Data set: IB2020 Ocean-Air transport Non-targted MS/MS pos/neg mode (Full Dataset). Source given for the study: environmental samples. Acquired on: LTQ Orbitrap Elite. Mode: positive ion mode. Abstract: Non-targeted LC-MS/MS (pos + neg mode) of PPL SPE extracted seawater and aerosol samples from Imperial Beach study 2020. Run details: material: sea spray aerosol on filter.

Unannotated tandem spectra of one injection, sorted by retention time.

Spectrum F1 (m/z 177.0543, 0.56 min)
177.0521 [100%]
149.0963 [13%]
149.0593 [10%]
159.0797 [7%]
101.0346 [6%]
94.8741 [6%]
159.0434 [6%]
80.0154 [6%]
139.0476 [5%]
117.0773 [5%]

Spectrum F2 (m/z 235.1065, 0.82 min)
235.1047 [100%]
151.0384 [44%]
111.0530 [15%]
227.0123 [5%]
131.9735 [3%]
175.0752 [2%]
217.1234 [2%]
217.0852 [2%]
217.1591 [2%]
189.0919 [2%]
113.9635 [2%]
175.1115 [2%]
160.9893 [2%]
175.1476 [1%]
151.0755 [1%]
193.0497 [1%]
193.1225 [1%]
143.0852 [1%]
179.1065 [1%]
157.0994 [1%]

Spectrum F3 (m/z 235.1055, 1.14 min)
235.1057 [100%]
151.0384 [38%]
111.0530 [12%]
217.0984 [2%]
217.0124 [2%]
175.0739 [2%]
217.1566 [2%]
189.0892 [2%]
175.1101 [1%]
217.1206 [1%]
189.1251 [1%]
131.9727 [1%]
207.1001 [1%]
189.1620 [1%]
175.1469 [1%]
193.0833 [1%]
147.1154 [1%]
179.1047 [1%]

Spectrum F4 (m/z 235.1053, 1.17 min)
235.1056 [100%]
151.0382 [41%]
111.0529 [15%]
217.0995 [3%]
217.0126 [2%]
217.1579 [2%]
189.0902 [2%]
217.1211 [2%]
175.0743 [2%]
175.1106 [2%]
161.0952 [1%]
189.1264 [1%]
189.1643 [1%]
175.0859 [1%]
137.0582 [1%]
189.0534 [1%]
175.1479 [1%]
121.1002 [1%]
133.1006 [1%]
179.1058 [1%]
175.0384 [1%]
113.9634 [1%]

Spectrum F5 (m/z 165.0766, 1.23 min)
165.0778 [100%]
147.0801 [2%]
119.0851 [2%]
137.0595 [2%]
137.0958 [2%]
123.0798 [1%]
147.0442 [1%]
137.0229 [1%]
147.0910 [1%]
109.0644 [1%]
95.0489 [1%]

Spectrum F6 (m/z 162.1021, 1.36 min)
162.1018 [100%]
150.0456 [2%]
156.0560 [2%]
134.0592 [1%]
142.0407 [1%]
138.9856 [1%]
114.0460 [1%]
134.0959 [1%]
90.0459 [1%]

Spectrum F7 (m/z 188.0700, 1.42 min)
188.0697 [100%]
170.0805 [2%]
106.0860 [2%]
160.0747 [1%]

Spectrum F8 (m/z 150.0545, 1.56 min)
132.0438 [100%]
150.0547 [64%]
119.0849 [24%]
91.0537 [17%]
116.9658 [3%]
139.9815 [2%]

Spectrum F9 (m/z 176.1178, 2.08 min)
176.1173 [100%]
158.0593 [2%]
134.0706 [2%]
102.0908 [1%]
148.0745 [1%]
148.1115 [1%]

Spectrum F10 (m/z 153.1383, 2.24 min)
153.1380 [100%]
107.0486 [8%]
135.0434 [1%]
125.0592 [1%]
111.0434 [1%]

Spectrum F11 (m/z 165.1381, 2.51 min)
165.1379 [100%]
119.0851 [2%]
147.0800 [2%]
137.0956 [2%]
123.0799 [1%]
137.0595 [1%]
123.0433 [1%]

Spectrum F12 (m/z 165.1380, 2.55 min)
165.1378 [100%]
119.0849 [2%]
147.0800 [2%]
137.0593 [2%]
137.0956 [1%]
123.0798 [1%]

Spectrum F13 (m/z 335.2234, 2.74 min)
303.1400 [100%]
150.1272 [43%]
317.1525 [38%]
317.1107 [9%]
289.0715 [7%]
317.0605 [7%]
203.0699 [5%]
133.8324 [4%]
298.7833 [4%]
314.6695 [4%]
265.1866 [4%]
275.0553 [4%]
134.0611 [4%]
180.2305 [4%]
261.0383 [4%]
263.2141 [4%]
112.0286 [4%]
273.0710 [4%]
143.9046 [4%]
83.0480 [4%]
183.9118 [4%]

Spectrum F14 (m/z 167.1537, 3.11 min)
167.1536 [100%]
167.0714 [43%]
167.0593 [35%]

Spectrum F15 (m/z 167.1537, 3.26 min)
167.1535 [100%]
167.0596 [62%]
167.0720 [50%]

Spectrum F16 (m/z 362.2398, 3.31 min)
362.2398 [100%]
361.1821 [1%]

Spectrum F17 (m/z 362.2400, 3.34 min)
362.2402 [100%]
361.1820 [1%]

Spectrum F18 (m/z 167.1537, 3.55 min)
167.1538 [100%]
167.0712 [24%]
167.0594 [7%]
167.0846 [3%]
166.0639 [1%]

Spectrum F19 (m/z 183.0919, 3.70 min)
183.0908 [100%]
141.0906 [3%]
165.0908 [2%]
99.0436 [1%]
123.0802 [1%]
155.1066 [1%]
137.0956 [1%]

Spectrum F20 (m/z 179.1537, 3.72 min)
179.1537 [100%]
179.0710 [15%]
179.0586 [11%]
179.0834 [3%]
178.0648 [2%]

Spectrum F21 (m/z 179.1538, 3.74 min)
179.1536 [100%]
179.0713 [13%]
179.0586 [10%]
179.0831 [3%]
178.0647 [3%]

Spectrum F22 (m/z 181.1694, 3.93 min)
181.1693 [100%]
181.0762 [84%]
181.0859 [21%]

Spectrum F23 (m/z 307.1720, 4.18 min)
185.1358 [100%]
307.1723 [79%]
186.1391 [8%]

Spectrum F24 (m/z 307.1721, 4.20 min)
185.1359 [100%]
307.1725 [77%]
186.1392 [8%]

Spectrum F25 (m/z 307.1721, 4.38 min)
185.1358 [100%]
307.1724 [82%]
186.1392 [7%]

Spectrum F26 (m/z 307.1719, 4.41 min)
185.1359 [100%]
307.1728 [88%]
186.1393 [6%]

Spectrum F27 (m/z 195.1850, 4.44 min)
195.1849 [100%]
177.0903 [1%]
135.0802 [1%]
149.0957 [1%]

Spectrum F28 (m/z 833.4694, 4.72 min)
833.4680 [100%]
833.6656 [3%]

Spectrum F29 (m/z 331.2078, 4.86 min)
331.2068 [100%]
331.1727 [14%]
330.1947 [2%]

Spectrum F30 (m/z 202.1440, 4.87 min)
202.1419 [100%]
178.0733 [11%]
174.0909 [5%]

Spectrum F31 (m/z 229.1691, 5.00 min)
229.1688 [100%]
201.0892 [2%]
211.0730 [1%]
187.0738 [1%]
201.0536 [1%]
127.1221 [1%]
197.0803 [1%]
201.1259 [1%]

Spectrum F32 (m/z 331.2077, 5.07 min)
331.2074 [100%]
151.0384 [1%]

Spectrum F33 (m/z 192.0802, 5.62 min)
192.0809 [100%]
169.0643 [8%]
148.0389 [3%]
164.1067 [1%]
174.0911 [1%]
152.0571 [1%]
164.0793 [1%]
164.0702 [1%]

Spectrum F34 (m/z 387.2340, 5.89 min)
387.2341 [100%]

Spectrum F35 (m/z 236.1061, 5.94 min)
236.1063 [100%]
236.1376 [5%]
235.1238 [1%]
235.0544 [1%]

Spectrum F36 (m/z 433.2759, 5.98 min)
433.2752 [100%]
432.2638 [13%]

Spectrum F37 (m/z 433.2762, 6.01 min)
433.2757 [100%]
432.2639 [42%]

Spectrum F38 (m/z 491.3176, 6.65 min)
491.3173 [100%]
490.3055 [12%]

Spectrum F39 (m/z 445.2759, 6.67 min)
445.2754 [100%]

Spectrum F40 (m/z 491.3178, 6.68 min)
491.3163 [100%]
490.3049 [36%]
